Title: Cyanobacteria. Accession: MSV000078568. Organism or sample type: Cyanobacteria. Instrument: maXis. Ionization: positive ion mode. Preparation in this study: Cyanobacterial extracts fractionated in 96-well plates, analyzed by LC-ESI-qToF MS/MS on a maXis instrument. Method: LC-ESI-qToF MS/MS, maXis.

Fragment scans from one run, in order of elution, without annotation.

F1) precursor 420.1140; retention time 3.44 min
133.102 7
135.080 28
136.087 7
137.056 7
143.060 7
164.103 8
171.053 9
188.084 14
196.088 9
197.070 38
198.073 11
199.068 14
208.128 10
214.098 8
215.083 8
244.108 100
245.111 11
246.106 33
247.108 10
256.143 9
298.153 30
300.152 9
348.175 9
384.147 68
385.153 14
386.143 34
387.147 10
400.244 7

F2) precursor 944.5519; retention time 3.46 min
114.128 100
115.128 27
180.095 13
269.222 27
320.095 13
339.247 13
352.064 13
413.187 13
431.173 14
453.289 13
481.371 20
482.258 21
482.375 18
484.261 46
485.262 20
490.236 14
498.245 13
510.733 13
511.138 15
525.402 15
539.811 15
564.335 15
573.260 14
594.457 38
595.462 29
783.318 14
885.240 13
940.505 21

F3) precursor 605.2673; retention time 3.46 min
137.062 36
164.070 43
165.053 40
183.026 39
200.045 44
202.046 44
218.057 47
241.138 35
285.169 35
299.183 41
387.196 47
424.174 35
424.224 100
426.221 100
438.241 30
439.211 32
440.211 32
445.244 30
456.245 51
457.252 54
458.247 28
570.280 47
572.283 50
602.316 43
602.761 37
603.254 45
603.321 36
603.762 30

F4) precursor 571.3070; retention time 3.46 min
100.110 100
121.085 27
154.000 33
168.100 70
170.096 32
172.171 31
182.123 45
213.195 56
214.052 47
222.153 29
241.192 92
317.696 32
331.199 97
332.204 37
354.276 42
384.175 30
444.284 44
450.238 27
457.229 44
462.721 28
479.751 27
511.741 29
555.094 57
556.277 37
566.799 47
568.304 57
569.203 30
569.308 32

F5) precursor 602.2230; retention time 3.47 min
135.047 26
137.060 27
161.118 23
183.023 19
200.048 66
201.033 18
203.024 25
218.056 40
220.054 24
241.139 19
299.178 20
329.155 21
387.196 22
424.225 100
425.226 20
426.220 56
427.219 18
438.202 28
439.210 42
440.215 22
441.197 27
456.211 36
456.250 34
458.241 38
570.277 64
572.285 27
598.777 39
600.378 37

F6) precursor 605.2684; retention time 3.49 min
124.052 23
137.060 46
164.069 39
183.021 28
200.048 35
218.055 52
225.041 25
241.134 32
284.067 34
299.178 38
343.210 32
373.181 24
382.179 42
424.222 100
425.229 24
438.241 53
439.252 54
440.236 46
456.247 59
457.252 46
458.249 59
528.288 23
573.270 24
585.271 38
602.286 33
602.755 35
603.300 28
603.383 27

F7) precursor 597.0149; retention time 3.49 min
134.096 7
137.096 8
150.090 11
166.047 7
240.175 7
262.110 6
278.042 12
280.046 6
283.125 6
293.152 6
324.137 7
347.203 6
385.665 6
386.098 6
394.048 8
395.048 12
396.044 6
466.104 16
467.103 16
468.100 21
524.718 6
594.197 7
594.268 8
594.370 10
594.757 12
595.092 100
595.192 9
595.270 9

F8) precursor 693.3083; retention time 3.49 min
149.058 43
209.105 42
285.174 40
293.179 40
337.236 100
338.264 49
342.119 45
348.166 42
353.163 53
354.136 41
367.175 41
368.136 43
375.225 43
391.245 41
402.270 45
404.172 40
407.129 43
417.208 64
422.218 43
431.223 40
436.270 40
461.240 43
463.565 43
475.241 63
475.281 46
500.177 41
529.295 45
623.339 43

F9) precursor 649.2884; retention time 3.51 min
128.106 18
145.093 18
147.110 20
159.115 18
172.048 18
174.029 19
176.061 18
195.138 18
233.001 27
237.113 20
241.140 28
299.180 30
300.179 28
315.221 19
329.144 22
338.259 19
340.126 21
343.204 38
373.181 37
375.189 30
387.196 24
431.226 100
475.252 25
490.548 21
499.761 21
565.312 18
602.259 19
646.320 22

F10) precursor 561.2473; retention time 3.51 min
140.103 36
161.066 26
168.100 27
183.096 30
197.111 38
215.123 24
241.143 43
250.027 26
300.200 28
338.137 24
343.166 52
360.201 48
361.190 26
365.247 24
377.146 23
382.177 36
387.199 100
388.201 39
401.203 26
438.733 26
450.285 27
470.253 45
486.221 24
495.111 24
509.374 29
515.302 26
558.300 43
558.780 23

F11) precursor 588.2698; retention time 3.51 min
95.088 66
97.077 80
114.126 69
142.096 87
147.043 66
173.080 69
182.119 77
201.162 70
214.152 77
263.128 67
370.204 67
391.216 100
400.702 67
427.235 70
429.195 67
445.216 67
465.195 79
470.348 86
519.271 74
522.304 83
536.721 75
546.316 82
573.121 75
578.760 70
585.310 67
585.402 88
586.326 83
586.394 78

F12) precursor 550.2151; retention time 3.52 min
112.049 12
127.030 15
128.104 12
133.099 21
137.093 13
141.071 12
145.095 19
166.090 14
191.148 13
195.119 12
198.143 13
201.072 15
262.143 16
305.161 12
307.166 13
330.157 13
351.097 12
362.178 14
382.175 100
383.175 38
384.171 42
385.170 13
411.310 14
486.300 17
501.294 13
512.262 15
544.711 12
548.267 17

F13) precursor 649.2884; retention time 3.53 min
145.097 44
203.055 41
267.096 42
285.164 81
299.179 50
315.137 67
329.155 57
343.208 63
344.214 44
347.234 54
357.223 55
359.175 65
365.095 45
373.181 100
417.210 57
418.272 42
432.232 69
455.324 44
489.263 64
491.271 44
539.306 43
564.645 43
566.278 45
602.271 43
647.292 51
647.339 94
647.435 44
647.496 44

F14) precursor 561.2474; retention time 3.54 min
127.115 42
131.087 51
165.048 42
236.054 46
236.198 42
241.135 49
252.114 46
255.165 47
298.217 53
314.152 53
343.169 59
360.155 49
367.178 46
371.227 45
387.202 48
401.218 54
413.306 43
420.183 43
445.234 100
446.241 45
456.760 44
512.280 42
518.224 42
545.220 47
549.757 53
558.295 62
558.343 55
559.341 65

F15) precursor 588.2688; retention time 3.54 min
114.131 47
131.087 23
189.077 26
190.164 22
223.146 25
226.161 26
229.142 23
231.076 25
233.137 25
240.064 26
246.128 22
255.137 23
295.113 22
346.201 24
355.120 23
357.249 30
365.019 22
380.232 26
427.129 22
440.802 22
493.810 22
513.253 39
536.767 27
545.274 22
580.255 29
585.396 100
586.265 34
586.401 60

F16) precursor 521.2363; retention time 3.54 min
119.087 29
170.100 28
184.133 29
198.151 30
216.084 29
221.138 28
227.059 28
280.195 29
294.150 29
311.123 30
325.108 28
374.222 28
382.169 100
415.210 32
416.118 33
419.302 36
421.702 56
431.697 28
440.840 30
442.257 28
479.237 31
487.815 28
491.703 32
501.703 29
501.752 29
505.391 28
519.264 43
519.300 29

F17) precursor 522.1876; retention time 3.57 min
129.075 85
132.083 76
147.118 80
164.106 71
166.124 100
197.058 77
215.097 79
228.108 79
266.204 88
276.022 86
280.151 85
286.068 85
289.051 76
309.127 73
312.213 74
317.175 82
333.202 76
348.215 85
361.153 85
384.228 76
393.673 83
395.258 88
425.212 74
430.698 79
459.295 97
460.285 73
462.725 77
519.289 100

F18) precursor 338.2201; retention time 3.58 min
113.100 35
118.076 40
119.081 32
135.081 34
149.019 32
177.130 33
197.128 37
202.885 37
216.047 34
237.184 33
247.079 38
249.012 32
252.124 34
255.182 37
258.086 34
270.052 48
273.183 50
275.204 53
277.223 38
281.111 32
296.150 34
299.681 40
301.212 32
304.120 34
335.216 44
336.121 33
336.219 100
338.222 38

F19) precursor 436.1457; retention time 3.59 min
99.044 4
141.090 3
149.021 4
178.087 3
192.146 4
200.106 4
213.160 6
215.170 3
228.201 4
234.109 19
240.012 4
244.213 3
255.109 4
266.181 4
293.227 3
357.196 9
358.063 4
361.185 4
361.250 4
362.130 3
385.270 4
392.041 3
407.283 5
418.253 4
433.097 4
433.262 4
434.206 100
434.287 7

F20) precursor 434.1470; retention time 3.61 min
97.078 45
111.076 36
121.072 39
131.083 38
144.095 38
171.120 38
175.110 39
184.085 39
187.110 36
188.116 42
192.971 37
227.066 36
234.106 100
235.108 43
251.114 42
296.206 39
298.123 39
341.123 42
390.305 39
395.292 59
396.240 37
396.294 63
399.764 37
402.263 39
415.150 39
419.222 37
429.935 38
431.248 44

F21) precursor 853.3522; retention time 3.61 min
106.076 31
131.085 21
223.150 22
243.123 21
327.236 20
338.260 31
339.203 20
343.099 23
349.203 22
382.172 34
396.232 27
403.297 20
417.222 21
434.205 36
483.242 26
485.268 19
498.279 100
499.281 31
528.307 25
537.296 65
540.214 31
638.890 20
696.382 31
721.381 38
722.393 29
729.384 23
750.443 22
802.593 22

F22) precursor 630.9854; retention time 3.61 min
134.107 9
177.127 9
257.083 9
278.046 17
298.267 11
353.178 9
384.166 13
394.047 26
398.254 12
407.031 15
407.102 11
436.266 9
466.106 97
468.098 22
469.107 14
498.288 12
512.242 11
523.031 17
563.258 9
595.094 100
596.094 27
597.090 44
598.098 16
599.081 12
600.272 9
600.305 12
611.084 11
616.380 10

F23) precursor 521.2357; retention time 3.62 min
166.119 30
169.125 30
181.082 30
196.116 35
199.150 32
212.166 35
217.104 36
224.099 33
239.125 36
283.336 33
308.192 33
328.155 38
382.176 55
384.174 50
396.188 31
406.733 42
411.796 37
429.229 34
461.358 48
469.271 33
475.308 46
477.220 33
477.316 57
478.318 45
483.314 38
490.250 32
490.338 35
519.296 100

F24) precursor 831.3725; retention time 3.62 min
115.086 11
143.081 13
146.120 21
173.152 14
229.150 12
257.150 16
274.158 8
292.177 10
343.219 11
344.219 9
371.215 100
372.223 27
373.223 9
382.178 12
484.293 12
498.282 15
519.297 11
520.287 12
521.307 15
522.307 11
533.225 10
555.344 16
568.193 12
688.377 12
702.404 56
703.408 13
704.399 9
828.514 9

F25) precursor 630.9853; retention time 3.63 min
196.045 9
310.054 7
342.115 7
352.040 7
394.041 15
396.061 7
407.031 13
424.093 7
424.908 7
434.721 7
443.707 8
466.103 52
467.109 22
468.102 30
469.107 9
551.090 6
595.095 100
595.341 6
596.097 35
597.090 72
598.087 8
602.210 7
610.304 9
611.084 8
612.096 8
627.311 9
628.308 17
629.313 8

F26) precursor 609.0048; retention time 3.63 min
107.049 13
107.082 21
145.074 13
149.055 19
152.051 24
153.994 37
172.005 33
190.017 21
196.042 100
214.053 76
367.038 18
373.253 17
382.177 15
384.185 16
385.051 58
386.052 16
392.211 18
409.239 25
410.226 58
411.230 23
442.250 14
498.203 14
539.021 14
575.107 18
593.068 22
594.359 19
602.826 14
606.346 17

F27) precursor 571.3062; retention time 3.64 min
100.071 9
100.113 18
136.080 9
184.139 12
199.178 16
205.128 9
213.197 13
241.192 12
247.182 13
274.138 12
288.091 10
290.152 10
297.216 100
298.218 15
331.199 12
333.176 12
402.274 12
403.277 9
405.223 9
413.704 9
458.655 9
499.812 9
552.379 10
556.347 9
562.186 11
568.293 13
569.205 25
569.308 10

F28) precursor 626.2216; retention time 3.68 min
352.087 36
353.108 37
410.229 52
426.253 39
435.240 43
442.253 93
444.265 37
445.270 41
460.265 36
462.236 59
464.236 45
466.104 35
480.243 94
482.246 80
542.301 54
590.331 76
591.337 48
594.098 36
595.093 69
606.308 50
608.290 100
609.309 55
610.294 47
611.089 43
622.375 35
623.811 46
624.250 74
624.288 76

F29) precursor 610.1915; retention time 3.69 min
107.084 27
131.046 39
133.102 25
186.052 27
196.037 45
204.057 35
214.051 31
220.056 25
306.132 27
341.159 25
349.184 26
375.680 26
382.174 34
392.231 30
393.217 27
409.256 42
410.225 55
411.224 100
412.228 35
442.255 26
460.267 27
461.273 28
482.251 38
527.241 25
528.290 59
550.360 38
608.226 46
608.311 29

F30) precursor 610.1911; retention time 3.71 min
141.059 24
149.065 28
163.134 26
169.026 27
170.024 25
189.096 28
217.104 28
236.202 24
241.166 27
254.068 25
304.033 25
326.211 26
351.176 26
382.156 28
383.184 25
384.177 24
393.215 25
424.233 30
440.215 25
442.254 38
443.266 25
459.760 26
528.295 100
529.332 24
529.366 38
594.364 33
595.350 26
608.218 62

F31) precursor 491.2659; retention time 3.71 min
128.107 38
169.065 37
174.081 41
186.072 40
188.151 42
189.103 72
190.113 43
215.944 37
224.165 60
247.013 35
279.201 40
331.084 37
331.175 76
359.173 37
361.781 47
382.172 37
414.259 36
418.313 38
418.827 43
437.281 49
439.172 44
457.216 36
461.334 79
472.358 55
488.265 38
488.301 39
489.136 37
489.245 100

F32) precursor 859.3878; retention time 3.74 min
167.074 73
169.130 61
190.039 68
257.207 65
297.107 55
341.108 56
351.042 61
361.248 64
370.224 100
377.213 64
392.245 61
410.174 58
418.208 66
440.248 58
482.247 61
485.166 68
486.271 57
491.206 66
491.321 58
514.342 57
550.981 62
551.332 56
629.130 58
714.218 62
832.476 57
833.506 64
836.355 60
856.307 58

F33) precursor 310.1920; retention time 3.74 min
110.103 36
120.082 38
132.073 43
137.059 36
142.079 35
147.120 36
151.076 43
151.147 31
168.047 35
171.107 38
189.129 48
193.126 32
207.136 40
213.103 33
215.150 33
230.959 33
235.801 35
239.171 39
244.179 32
249.148 62
257.188 38
265.224 34
290.209 33
291.193 38
291.288 37
295.220 33
308.151 33
308.215 100

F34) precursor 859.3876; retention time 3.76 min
150.936 68
167.120 82
173.136 92
254.010 68
257.115 71
356.187 70
360.295 97
410.723 68
431.132 74
437.201 70
438.190 94
439.192 70
482.279 85
486.170 76
488.269 73
498.278 89
511.170 71
577.676 74
583.236 77
587.284 70
591.300 76
618.329 100
628.311 88
639.286 73
657.179 82
728.411 70
831.259 74
832.485 82

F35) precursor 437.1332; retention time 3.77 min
117.096 43
130.094 43
152.053 47
152.985 43
157.100 71
199.145 43
224.111 42
235.066 43
270.850 46
273.019 47
291.197 43
303.128 43
303.182 69
332.142 44
341.123 98
341.196 76
344.050 47
355.181 50
359.217 75
360.126 46
389.653 60
395.166 50
403.257 43
422.261 58
430.245 45
435.227 100
435.269 93
435.315 47

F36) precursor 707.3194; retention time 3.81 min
132.992 19
144.098 14
165.123 14
190.143 15
197.134 16
224.215 14
273.144 13
299.183 16
343.206 22
353.126 14
368.164 14
373.195 16
381.189 24
387.202 15
401.254 15
417.115 17
417.692 14
437.190 100
438.190 39
453.159 15
476.293 15
492.182 14
613.223 16
623.022 16
661.297 14
662.977 17
667.375 15
703.374 14

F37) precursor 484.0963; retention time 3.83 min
111.078 13
130.053 14
137.115 16
147.082 13
148.109 14
178.122 14
179.108 12
192.099 12
220.173 13
232.128 16
282.122 14
285.157 13
295.166 13
321.121 13
355.249 15
357.194 13
380.163 18
382.149 13
406.203 15
418.250 14
418.657 14
436.281 14
449.253 14
462.760 13
480.262 14
481.261 20
482.285 100
482.355 27

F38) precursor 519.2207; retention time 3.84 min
187.066 50
210.123 48
224.182 50
232.158 51
281.163 50
289.122 50
293.150 51
295.145 50
304.160 68
319.160 51
345.203 75
346.209 54
359.730 61
364.219 54
373.201 48
387.269 48
389.223 53
403.729 54
424.244 48
427.258 54
485.337 50
499.239 51
499.488 48
500.271 49
504.293 49
516.273 100
517.291 62
517.352 59

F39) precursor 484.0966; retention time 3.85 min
137.098 3
143.061 3
159.119 3
161.100 4
174.096 3
191.114 4
208.132 5
227.084 4
251.160 4
259.087 4
266.055 4
275.203 5
320.141 4
321.221 3
357.198 4
380.158 6
390.207 4
414.725 4
418.306 3
424.142 8
427.159 4
432.312 7
433.299 3
450.316 4
481.254 4
482.286 100
482.349 6
482.558 4

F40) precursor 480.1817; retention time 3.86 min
111.082 23
119.088 23
128.057 28
135.121 24
147.084 24
161.094 27
173.129 41
179.106 40
185.093 26
191.096 23
204.077 28
236.055 24
251.163 100
256.108 24
289.234 24
335.122 25
341.244 25
382.024 28
385.273 35
410.679 29
411.305 26
412.317 23
421.221 24
432.315 37
450.319 48
464.333 27
477.284 25
478.293 26

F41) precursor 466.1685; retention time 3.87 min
135.078 15
179.076 13
188.099 12
196.094 11
198.073 18
199.066 16
216.099 11
239.171 16
245.178 12
251.161 100
252.172 11
258.132 14
298.155 20
300.145 16
313.201 12
362.224 11
371.166 11
382.173 67
383.176 18
384.174 27
385.173 17
386.146 22
388.151 21
398.135 12
416.273 13
463.300 35
464.229 19
464.314 43

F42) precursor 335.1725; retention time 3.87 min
131.051 19
131.083 19
136.119 15
145.105 21
147.111 19
157.094 17
171.123 18
177.133 23
179.111 17
209.185 20
217.749 17
219.137 16
235.102 15
245.218 18
246.079 18
254.134 17
261.051 24
269.143 16
276.124 18
278.092 19
281.219 18
282.174 19
283.915 16
287.193 17
291.189 15
295.127 26
319.177 23
333.204 100

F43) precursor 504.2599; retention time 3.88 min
100.074 27
112.078 22
131.087 21
133.111 25
145.009 21
157.097 21
167.089 21
185.123 27
227.093 24
248.071 21
252.940 23
273.137 23
289.129 23
296.048 22
300.125 29
327.355 23
329.200 24
344.921 23
348.400 23
369.149 23
373.181 24
376.784 21
388.181 25
432.309 100
433.314 40
447.306 23
465.455 24
489.307 22

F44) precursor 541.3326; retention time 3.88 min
135.084 59
146.113 72
158.076 61
169.050 64
179.042 63
219.164 57
264.133 66
266.093 63
277.071 59
281.113 55
291.169 70
295.188 69
310.198 57
334.153 55
337.194 61
357.148 59
378.222 57
434.132 55
434.323 61
439.276 57
459.939 58
463.269 60
464.241 55
476.262 57
498.509 83
538.214 75
538.341 99
541.327 100

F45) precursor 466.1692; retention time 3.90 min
95.084 12
126.059 9
147.118 10
156.031 8
160.065 9
187.076 7
196.076 9
201.027 7
211.112 13
226.119 8
243.148 10
264.130 8
266.205 11
279.131 8
341.111 8
382.173 100
383.176 23
384.170 12
385.977 7
386.147 10
402.312 7
430.186 7
434.304 7
451.346 8
463.195 8
463.306 9
464.244 18
464.302 14

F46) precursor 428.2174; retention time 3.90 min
130.023 24
135.079 26
135.102 23
138.089 44
146.990 25
158.958 23
171.115 26
203.100 23
205.084 26
207.064 23
242.174 28
270.188 24
284.119 22
301.215 24
303.180 26
334.164 26
345.222 23
349.231 100
369.181 32
381.168 24
393.337 25
407.125 23
409.111 22
410.254 24
411.263 41
413.242 32
425.223 32
425.277 28

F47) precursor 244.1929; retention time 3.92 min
95.085 35
107.084 24
109.099 17
113.106 25
120.077 16
121.106 25
135.973 21
159.963 17
183.100 20
183.173 54
184.176 17
185.941 17
214.109 21
226.213 99
227.201 100
228.203 72
229.178 18
242.180 21
242.208 18

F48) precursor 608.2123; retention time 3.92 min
143.084 16
167.004 19
184.030 26
190.091 17
195.120 15
227.933 18
241.160 17
357.209 17
367.262 17
389.228 17
407.178 18
408.252 26
410.241 16
419.254 16
427.259 32
428.018 18
447.243 18
459.255 38
460.267 26
528.291 39
528.331 32
529.296 18
541.400 100
576.283 17
578.297 17
592.024 17
594.326 16
606.312 21

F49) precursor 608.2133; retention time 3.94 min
203.047 32
249.116 22
282.110 30
359.231 23
365.130 31
383.172 27
397.253 29
408.246 79
409.248 61
426.224 25
426.261 77
427.223 32
446.242 42
447.243 23
448.244 24
458.260 26
459.251 100
462.234 60
464.232 40
477.209 21
505.271 21
528.285 43
541.404 92
542.407 31
563.234 21
604.300 28
605.308 73
606.311 44

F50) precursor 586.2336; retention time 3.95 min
131.048 9
132.051 6
148.074 57
149.055 7
149.078 7
167.025 31
169.021 11
184.051 16
186.049 7
202.060 5
206.188 9
237.203 8
354.241 20
372.208 6
386.265 8
390.217 27
392.216 11
408.228 46
409.234 12
410.224 24
411.229 8
422.247 35
424.245 13
440.254 100
441.254 33
442.253 27
443.254 7
583.345 5

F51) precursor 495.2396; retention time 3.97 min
137.098 52
151.112 47
153.088 47
155.054 50
157.099 43
178.999 44
185.137 40
217.118 44
223.152 41
239.186 50
257.182 44
300.229 54
323.969 47
344.161 43
373.135 44
393.369 47
407.294 49
417.760 43
419.286 67
420.308 44
435.456 42
437.305 100
455.304 80
456.313 46
457.309 62
477.299 72
479.295 46
485.805 48
